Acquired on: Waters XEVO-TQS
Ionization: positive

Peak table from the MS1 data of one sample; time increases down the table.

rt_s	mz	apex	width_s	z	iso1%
751	120.150	9.7e5	73	-	-
751	358.505	8.6e5	41	-	-
751	139.799	7.5e5	57	-	-
751	358.825	7.0e5	32	-	-
751	358.633	6.7e5	32	-	-
751	191.259	6.4e5	35	-	-
751	191.003	6.3e5	54	-	-
751	430.958	4.2e5	47	-	-
751	466.417	3.8e5	82	-	-
751	268.513	3.8e5	22	-	-
754	422.126	1.5e6	57	-	-
754	436.655	8.8e5	19	-	-
754	466.481	6.3e5	51	-	-
754	278.562	5.5e5	16	-	-
754	394.476	5.3e5	22	-	-
754	167.193	4.2e5	19	-	-
757	465.841	1.3e6	35	-	-
757	493.299	5.6e5	35	-	-
757	435.119	5.4e5	19	-	-
757	180.826	4.8e5	25	-	-
757	430.062	4.2e5	19	-	-
760	231.134	1.4e6	28	-	-
760	191.131	9.5e5	79	-	-
760	436.847	6.1e5	63	-	-
760	149.784	4.8e5	35	-	-
764	369.898	8.1e5	19	-	-
764	358.761	5.0e5	19	-	-
764	435.759	4.5e5	22	-	-
767	430.126	7.2e5	35	-	-
767	514.485	4.9e5	28	-	-
767	435.823	3.7e5	38	-	-
770	119.958	8.9e5	25	-	-
770	166.553	8.5e5	41	-	-
770	119.894	7.7e5	22	-	-
770	252.896	6.3e5	25	-	-
770	309.989	5.9e5	25	-	-
770	181.146	5.3e5	16	-	-
770	198.748	3.4e5	28	-	-
773	422.766	6.1e5	28	-	-
773	507.957	5.6e5	63	-	-
773	149.912	5.2e5	22	-	-
773	507.893	5.0e5	63	-	-
776	395.180	2.2e6	22	-	-
776	429.998	1.1e6	32	-	-
776	422.382	8.7e5	16	-	-
776	359.081	5.9e5	32	-	-
776	199.580	5.9e5	25	-	-
776	358.889	5.2e5	22	-	-
776	359.017	4.3e5	41	-	-
776	119.126	4.3e5	22	-	-
776	157.849	4.1e5	19	-	-
776	505.972	3.3e5	32	-	-
779	120.022	9.1e5	66	-	-
779	432.047	6.0e5	9	-	-
779	423.150	4.4e5	13	-	-
779	493.747	3.7e5	25	-	-
783	139.607	8.9e5	16	-	-
783	429.870	5.3e5	16	-	-
783	279.138	4.7e5	22	-	-
783	435.951	3.1e5	51	-	-
783	422.702	3.1e5	38	-	-
786	166.745	1.2e6	51	-	-
786	318.950	7.5e5	25	-	-
786	278.690	7.4e5	57	-	-
786	278.818	7.3e5	19	-	-
786	190.939	7.2e5	16	-	-
786	395.564	6.1e5	38	-	-
786	514.805	5.4e5	32	-	-
786	140.183	5.3e5	35	-	-
789	230.814	1.4e6	41	-	-
789	395.372	9.7e5	51	-	-
789	492.659	8.3e5	25	-	-
789	358.825	7.2e5	28	-	-
789	395.628	6.8e5	54	-	-
789	278.882	6.1e5	41	-	-
789	181.146	3.9e5	16	-	-
789	149.848	3.6e5	38	-	-
792	394.604	1.6e6	32	-	-
792	231.327	1.3e6	9	-	-
792	191.067	1.1e6	25	-	-
792	465.777	7.8e5	32	-	-
792	190.747	7.0e5	28	-	-
792	279.074	6.8e5	44	-	-
792	466.801	4.7e5	32	-	-
792	492.531	4.7e5	38	-	-
795	422.830	9.8e5	22	-	-
795	514.869	8.6e5	32	-	-
795	191.259	8.0e5	19	-	-
798	492.595	7.9e5	38	-	-
798	430.190	7.4e5	60	-	-
798	118.998	3.8e5	60	-	-
802	167.001	1.1e6	63	-	-
802	200.028	7.5e5	22	-	-
802	199.964	6.5e5	9	-	-
802	507.829	4.7e5	25	-	-
805	148.568	1.5e6	25	-	-
805	439.087	1.3e6	25	-	-
805	190.683	6.3e5	35	-	-
805	429.614	3.7e5	19	-	-
808	166.873	1.4e6	35	-	-
808	230.558	1.3e6	19	-	-
808	493.043	7.1e5	47	-	-
808	120.150	7.0e5	32	-	-
808	358.697	5.8e5	16	-	-
808	395.820	3.3e5	35	-	-
811	394.924	1.6e6	22	-	-
811	466.033	1.5e6	28	-	-
811	385.963	9.0e5	16	-	-
811	279.138	8.4e5	28	-	-
811	167.257	6.3e5	111	-	-
811	192.027	5.8e5	60	-	-
811	466.609	5.6e5	35	-	-
811	430.062	5.3e5	35	-	-
811	422.574	4.1e5	32	-	-
814	148.952	1.9e6	13	-	-
814	395.884	1.3e6	16	-	-
814	230.494	9.1e5	38	-	-
814	429.742	6.6e5	73	-	-
814	180.762	5.0e5	57	-	-
814	199.196	3.4e5	16	-	-
814	514.677	3.3e5	22	-	-
817	465.649	7.9e5	35	-	-
817	157.657	5.6e5	35	-	-
817	429.870	5.2e5	32	-	-
817	118.613	5.1e5	22	-	-
817	514.997	4.8e5	19	-	-
817	505.909	3.0e5	32	-	-
821	139.927	1.2e6	38	-	-
821	231.199	1.1e6	32	-	-
821	166.617	1.1e6	25	-	-
821	358.633	1.0e6	22	-	-
821	359.017	6.9e5	41	-	-
821	429.934	6.4e5	28	-	-
821	514.613	5.0e5	76	-	-
821	268.770	4.9e5	35	-	-
821	505.652	4.3e5	28	-	-
821	492.147	3.1e5	22	-	-
824	230.942	1.4e6	19	-	-
824	279.010	1.2e6	19	-	-
824	164.889	6.9e5	47	-	-
824	119.766	6.9e5	32	-	-
824	505.844	5.9e5	32	-	-
827	422.510	7.4e5	25	-	-
830	117.589	2.1e6	66	-	-
830	140.119	1.5e6	47	-	-
830	230.622	1.2e6	44	-	-
830	465.905	9.4e5	41	-	-
830	119.702	8.1e5	54	-	-
830	436.911	4.9e5	25	-	-
830	514.933	3.6e5	19	-	-
830	395.564	3.3e5	32	-	-
833	370.090	7.5e5	28	-	-
833	514.805	6.4e5	28	-	-
833	359.209	5.8e5	44	-	-
833	157.849	5.6e5	47	-	-
833	181.146	5.5e5	28	-	-
833	200.092	4.9e5	44	-	-
833	358.569	4.8e5	32	-	-
836	199.836	1.1e6	63	-	-
836	358.825	4.6e5	16	-	-
836	478.898	3.4e5	19	-	-
839	139.543	1.1e6	32	-	-
839	465.777	7.9e5	76	-	-
839	514.485	6.5e5	25	-	-
839	278.626	6.4e5	35	-	-
843	149.208	1.3e6	32	-	-
843	492.915	9.1e5	19	-	-
843	350.952	5.9e5	25	-	-
843	193.051	4.9e5	32	-	-
843	507.509	4.5e5	35	-	-
846	278.754	9.7e5	19	-	-
846	493.107	7.2e5	54	-	-
846	422.958	6.5e5	47	-	-
846	505.588	5.9e5	13	-	-
846	269.026	5.9e5	51	-	-
846	370.026	4.3e5	32	-	-
846	505.972	3.5e5	32	-	-
846	423.406	3.2e5	19	-	-
849	395.116	1.6e6	19	-	-
849	422.894	1.3e6	22	-	-
849	395.244	1.2e6	25	-	-
849	119.830	8.9e5	44	-	-
849	191.131	8.3e5	44	-	-
849	508.085	7.2e5	44	-	-
849	508.853	4.8e5	32	-	-
849	199.580	4.6e5	41	-	-
849	119.126	3.4e5	16	-	-
852	231.070	1.4e6	19	-	-
852	166.553	9.6e5	35	-	-
852	199.516	8.2e5	13	-	-
852	120.086	6.2e5	35	-	-
852	457.073	6.0e5	41	-	-
852	161.881	3.8e5	60	-	-
852	158.041	3.6e5	32	-	-
855	466.033	1.3e6	16	-	-
855	167.129	1.2e6	28	-	-
855	505.524	1.1e6	16	-	-
855	506.036	6.8e5	25	-	-
855	432.815	4.3e5	41	-	-
855	434.479	4.3e5	22	-	-
